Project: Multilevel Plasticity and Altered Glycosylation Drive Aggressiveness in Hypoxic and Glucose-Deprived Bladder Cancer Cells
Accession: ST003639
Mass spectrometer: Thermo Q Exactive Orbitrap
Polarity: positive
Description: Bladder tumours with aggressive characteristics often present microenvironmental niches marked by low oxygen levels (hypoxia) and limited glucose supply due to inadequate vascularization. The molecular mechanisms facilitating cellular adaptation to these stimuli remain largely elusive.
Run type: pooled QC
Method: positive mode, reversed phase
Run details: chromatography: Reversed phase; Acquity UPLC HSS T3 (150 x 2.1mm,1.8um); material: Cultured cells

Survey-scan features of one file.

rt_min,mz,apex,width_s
14.98,497.474,2.0e5,232
14.98,529.500,1.1e5,299
14.98,689.558,4.8e4,20
15.01,130.168,6.2e4,22
15.01,194.080,5.0e4,58
15.01,510.439,4.1e4,5
15.01,439.413,3.7e4,9
15.03,150.048,6.3e4,34
15.03,174.168,6.1e4,28
15.03,114.099,5.7e4,31
15.03,534.523,5.4e4,79
15.03,174.141,5.1e4,30
15.03,522.437,4.7e4,35
15.03,467.444,4.2e4,16
15.03,121.966,3.8e4,12
15.05,130.167,7.0e4,30
15.05,1035.894,4.5e4,11
15.05,156.138,4.3e4,43
15.05,195.065,3.7e4,11
15.07,555.498,6.3e4,76
15.07,567.498,4.5e4,41
15.10,556.509,5.7e4,120
15.10,398.378,4.6e4,18
15.10,209.153,4.1e4,27
15.12,130.151,6.8e4,35
15.12,127.112,5.1e4,56
15.12,256.175,3.8e4,9
15.14,565.483,7.6e4,217
15.14,114.085,5.2e4,31
15.14,509.455,4.1e4,18
15.14,180.064,4.1e4,11
15.14,488.424,4.1e4,24
15.16,453.428,5.0e4,30
15.16,558.524,4.5e4,8
15.16,834.213,4.4e4,46
15.19,1019.860,4.6e4,24
15.19,531.441,4.1e4,9
15.21,451.413,4.5e4,20
15.21,130.199,3.4e4,9
15.23,136.034,7.2e4,22
15.23,529.483,7.2e4,233
15.23,176.135,3.5e4,27
15.25,542.496,1.8e5,270
15.25,136.005,1.2e5,18
15.25,568.509,6.1e4,19
15.25,600.480,4.4e4,24
15.25,509.512,4.4e4,11
15.25,149.060,3.9e4,12
15.25,148.112,3.8e4,18
15.28,554.495,1.7e5,272
15.28,559.489,4.5e4,23
15.28,116.071,4.4e4,41
15.28,164.126,4.3e4,7
15.28,585.469,4.2e4,11
15.28,558.435,4.2e4,7
15.30,610.182,5.1e4,12
15.30,171.138,4.7e4,35
15.30,521.381,4.6e4,14
15.30,251.047,4.6e4,50
15.30,995.861,4.2e4,18
15.30,605.472,3.9e4,20
15.30,195.065,3.8e4,12
15.32,545.474,2.1e5,271
15.32,428.331,4.3e4,12
15.32,547.395,4.2e4,15
15.34,494.471,4.8e4,22
15.34,1023.894,4.4e4,34
15.37,758.219,8.1e4,297
15.37,507.442,4.5e4,35
15.37,455.444,4.2e4,12
15.39,862.621,1.1e5,10
15.39,908.234,7.1e4,183
15.39,314.146,5.0e4,15
15.39,577.483,4.2e4,12
15.41,136.017,2.5e5,15
15.41,528.481,2.3e5,322
15.41,512.476,6.9e4,175
15.41,498.479,6.2e4,111
15.41,571.488,6.1e4,139
15.41,1033.877,5.1e4,41
15.41,535.490,4.8e4,10
15.41,1035.894,4.2e4,11
15.41,291.253,4.0e4,16
15.43,566.495,1.4e5,205
15.43,688.197,5.1e4,42
15.43,130.043,4.8e4,38
15.43,760.219,4.2e4,27
15.43,495.439,4.1e4,14
15.43,338.341,4.0e4,12
15.46,557.474,1.5e5,295
15.46,528.499,1.1e5,216
15.46,523.490,5.2e4,16
15.46,557.436,4.1e4,7
15.46,736.541,3.8e4,10
15.50,161.107,1.9e5,7
15.50,165.113,1.9e5,7
15.50,118.086,1.3e5,114
15.53,132.081,1.9e5,6
15.53,433.855,1.7e5,5
15.53,125.082,1.6e5,9
15.53,88.113,1.5e5,14
15.53,154.059,1.5e5,8
15.53,192.062,1.3e5,4
15.53,344.227,1.1e5,8
15.53,169.046,9.3e4,5
15.55,96.972,2.7e5,13
15.55,185.023,2.3e5,8
15.55,273.916,2.0e5,5
15.55,434.852,1.9e5,6
15.55,181.028,1.9e5,18
15.55,401.873,1.9e5,6
15.55,400.840,1.8e5,6
15.55,94.546,1.8e5,23
15.55,229.893,1.8e5,8
15.55,373.879,1.8e5,6
15.55,416.849,1.7e5,8
15.55,326.920,1.6e5,24
15.55,143.959,1.6e5,13
15.55,168.980,1.4e5,8
15.55,332.852,1.4e5,9
15.55,142.991,1.1e5,8
15.55,443.810,1.1e5,5
15.55,462.810,1.1e5,5
15.55,214.015,1.0e5,5
15.55,300.201,9.9e4,10
15.55,173.929,8.4e4,6
15.55,275.911,8.3e4,8
15.55,155.054,8.3e4,8
15.55,196.004,6.9e4,10
15.55,295.931,5.9e4,6
15.57,110.023,2.4e5,22
15.57,140.996,2.1e5,9
15.57,104.031,1.9e5,11
15.57,326.884,1.6e5,6
15.57,90.508,1.3e5,29
15.57,269.921,1.2e5,11
15.57,100.510,1.2e5,28
15.57,285.857,1.1e5,6
15.57,338.869,1.0e5,5
15.57,116.002,1.0e5,32
15.57,209.946,9.6e4,6
15.57,181.014,9.4e4,5
15.57,127.954,8.7e4,18
15.57,189.052,6.9e4,5
15.57,143.011,6.1e4,5
15.59,158.986,2.8e5,13
15.59,317.114,2.5e5,10
15.59,185.115,2.3e5,8
15.59,129.052,2.3e5,8
15.59,121.040,1.3e5,9
15.59,215.125,1.3e5,14
15.59,94.547,1.2e5,20
15.59,199.130,1.2e5,11
15.59,141.051,1.1e5,30
15.59,327.881,1.0e5,8
15.59,236.907,9.9e4,6
15.59,126.023,8.1e4,15
15.59,191.104,8.0e4,11
15.61,95.044,2.6e5,23
15.61,123.955,2.5e5,8
15.61,114.017,2.5e5,8
15.61,162.984,2.2e5,8
15.61,192.976,2.1e5,13
15.61,93.504,1.9e5,6
15.61,217.047,1.8e5,14
15.61,241.068,1.7e5,15
15.61,171.985,1.7e5,6
15.61,243.921,1.6e5,11
15.61,115.016,1.6e5,5
15.61,92.523,1.5e5,33
15.61,299.923,1.5e5,16
15.61,125.954,1.5e5,8
15.61,102.510,1.4e5,9
15.61,130.492,1.4e5,10
15.61,194.975,1.4e5,13
15.61,417.846,1.3e5,14
15.61,164.981,1.3e5,6
15.61,286.854,1.3e5,11
15.61,94.503,1.3e5,5
15.61,102.533,1.2e5,19
15.61,279.911,1.2e5,5
15.61,151.950,1.2e5,22
15.61,173.982,1.1e5,5
15.61,153.948,9.1e4,10
15.61,71.941,8.4e4,14
15.61,200.996,7.9e4,6
15.61,207.967,7.4e4,5
15.61,413.266,7.4e4,10
15.61,103.032,7.3e4,10
15.61,83.039,7.3e4,16
15.61,163.991,6.9e4,15
15.61,284.948,6.9e4,5
15.61,126.005,6.9e4,8
15.61,104.908,6.5e4,9
15.61,165.051,6.1e4,13
15.63,103.956,2.7e5,14
15.63,82.023,2.5e5,34
15.63,166.991,2.4e5,10
15.63,149.953,2.3e5,15
15.63,145.985,2.3e5,13
15.63,196.017,2.2e5,19
15.63,327.918,2.2e5,22
15.63,232.957,1.9e5,5
15.63,113.958,1.5e5,40
15.63,156.010,1.3e5,24
15.63,123.965,1.3e5,15
15.63,155.987,1.2e5,32
15.63,83.518,1.1e5,27
15.63,258.897,1.1e5,21
15.63,98.515,1.0e5,35
15.63,298.925,8.7e4,19
15.63,98.962,7.8e4,6
15.63,127.982,7.2e4,21
15.65,121.966,2.5e5,16
15.65,233.966,2.5e5,13
15.65,221.944,2.2e5,16
15.65,249.938,2.2e5,19
15.65,168.967,2.2e5,6
15.65,260.951,1.8e5,9
15.65,207.998,1.8e5,5
15.65,110.519,1.6e5,19
15.65,105.954,1.6e5,10
15.65,170.985,1.4e5,28
15.65,209.993,1.2e5,8
15.65,173.998,1.2e5,14
15.65,129.139,1.1e5,8
15.65,197.037,1.1e5,14
15.65,126.972,9.3e4,61
15.65,296.965,9.1e4,13
15.65,202.942,8.1e4,5
15.65,120.528,7.4e4,9
15.65,179.985,7.1e4,15
15.67,150.521,1.9e5,6
15.67,224.956,1.9e5,11
15.67,235.992,1.7e5,8
15.67,223.988,1.4e5,30
15.67,154.996,1.4e5,29
15.67,218.914,1.3e5,9
15.67,154.938,1.1e5,32
15.67,132.537,9.9e4,25
15.67,245.003,9.9e4,13
15.67,208.981,9.3e4,6
15.67,300.950,9.1e4,9
15.67,216.954,8.2e4,13
15.67,100.015,7.4e4,20
15.67,193.006,7.4e4,8
15.67,137.000,7.4e4,16
15.67,149.030,6.1e4,16
15.67,102.038,5.3e4,9
15.69,218.951,2.6e5,18
15.69,161.050,2.1e5,13
15.69,307.922,1.9e5,15
15.69,90.007,1.1e5,18
15.69,281.953,1.0e5,15
15.69,113.976,8.6e4,18
15.71,144.037,2.6e5,18
15.71,195.993,2.1e5,23
15.71,297.925,2.0e5,19
15.71,162.949,1.9e5,19
15.71,113.959,1.5e5,25
15.71,180.027,1.5e5,20
15.71,174.978,1.3e5,14
15.71,217.990,7.2e4,16
15.74,99.013,1.5e5,57
15.74,199.029,1.5e5,15
15.74,176.032,1.1e5,35
15.74,331.895,1.0e5,15
15.74,272.997,9.7e4,11
15.74,186.486,9.2e4,14
15.74,347.867,9.0e4,11
15.74,325.920,8.7e4,15
15.74,240.047,7.9e4,11
15.74,173.030,7.0e4,8
15.74,260.974,6.5e4,9
15.74,125.991,6.3e4,11
15.76,237.027,1.2e5,20
15.76,143.032,1.2e5,19
15.76,113.970,1.2e5,6
15.76,143.049,1.1e5,13
15.76,99.011,9.8e4,52
15.76,129.024,8.5e4,19
15.76,309.948,6.3e4,8
15.76,200.086,5.3e4,6
15.78,171.034,2.5e5,19
15.78,190.944,2.4e5,24
15.78,197.001,2.4e5,37
15.78,143.035,1.9e5,14
15.78,172.018,1.8e5,25
15.78,83.061,1.6e5,25
15.78,154.985,1.0e5,11
15.78,165.973,9.7e4,15
15.78,174.034,9.2e4,21
15.78,217.953,9.2e4,14
15.78,261.959,8.7e4,11
15.78,141.951,7.2e4,19
15.78,216.081,7.1e4,15
15.78,102.017,6.8e4,16
15.80,245.948,1.7e5,20
15.80,221.017,1.5e5,19
15.80,143.021,1.4e5,19
15.80,98.516,8.0e4,55
15.80,206.916,5.9e4,13
15.82,184.002,1.7e5,18
15.82,202.102,1.2e5,26
15.82,154.984,1.2e5,29
15.82,172.055,8.3e4,23
15.82,160.055,8.1e4,16
15.82,175.054,8.0e4,35
15.82,176.013,6.3e4,8
15.82,108.001,5.7e4,8
15.84,143.044,1.8e5,20
15.84,130.977,1.5e5,26
15.84,84.012,7.8e4,48
15.84,121.021,6.1e4,11
15.86,183.985,1.2e5,42
15.86,255.044,8.1e4,24
15.86,126.091,6.4e4,8
15.88,120.058,1.1e5,26
15.88,236.951,8.4e4,15
15.88,238.434,8.1e4,10
15.88,198.978,8.0e4,11
15.88,162.034,7.6e4,18
15.88,98.486,6.7e4,26
15.91,113.969,1.5e5,30
15.91,113.951,1.4e5,21
15.91,119.040,6.9e4,16
15.91,74.033,5.8e4,11
15.93,147.970,1.9e5,18
15.93,153.011,1.3e5,28
15.93,265.966,1.2e5,36
15.93,237.971,9.9e4,24
15.93,115.968,9.5e4,52
15.93,109.989,9.2e4,30
15.93,188.471,7.5e4,9
15.93,193.087,6.4e4,29
15.93,157.011,6.4e4,33
15.95,299.912,2.6e5,28
15.95,242.034,1.9e5,20
15.95,249.970,1.2e5,27
15.95,204.045,1.2e5,55
15.95,96.961,1.1e5,38
15.95,170.469,1.1e5,20
15.95,120.019,9.6e4,52
15.95,132.003,9.6e4,59
15.95,122.028,9.1e4,77
15.95,237.935,9.0e4,31
15.95,120.019,8.5e4,18
15.95,214.456,8.5e4,9
15.95,98.539,7.1e4,9
15.95,86.061,6.6e4,29
15.95,200.086,5.2e4,18
15.97,167.982,1.8e5,23
15.97,127.967,1.3e5,24
15.97,206.434,1.2e5,16
15.97,202.948,1.1e5,24
15.97,130.982,7.4e4,8
15.99,172.993,1.7e5,29
15.99,186.008,1.4e5,27
15.99,139.982,1.4e5,32
15.99,296.917,1.0e5,28
15.99,351.839,1.0e5,46
15.99,153.982,9.9e4,19
15.99,153.998,8.3e4,33
15.99,318.943,6.8e4,51
16.01,215.024,1.5e5,38
16.01,130.971,1.4e5,11
16.01,494.811,1.1e5,32
16.01,90.092,6.4e4,9
16.03,113.967,2.3e5,23
16.03,208.420,9.9e4,22
16.03,128.912,6.2e4,5
16.03,404.815,5.5e4,10
16.05,113.931,2.4e5,43
16.05,273.893,1.1e5,38
16.05,265.981,8.1e4,27
16.05,196.045,7.3e4,20
16.07,214.003,1.0e5,32
16.07,136.005,7.6e4,9
16.07,110.961,5.9e4,15
16.07,150.951,5.7e4,28
16.09,141.952,7.2e4,36
16.09,128.955,5.8e4,13
16.11,131.006,1.5e5,31
16.11,136.063,1.4e5,35
16.11,132.971,1.1e5,45
16.11,124.019,8.7e4,64
16.11,194.926,7.8e4,20
16.11,195.949,6.7e4,27
16.11,132.976,6.6e4,13
16.11,144.966,6.5e4,22
16.11,151.950,6.5e4,58
16.11,231.055,5.8e4,9
16.11,102.041,5.8e4,9
16.11,128.989,5.7e4,13
16.11,219.113,5.6e4,14
16.14,130.974,6.1e4,19
16.16,303.883,2.5e5,67
16.16,113.961,1.9e5,28
16.16,141.964,1.1e5,40
16.16,202.012,8.2e4,117
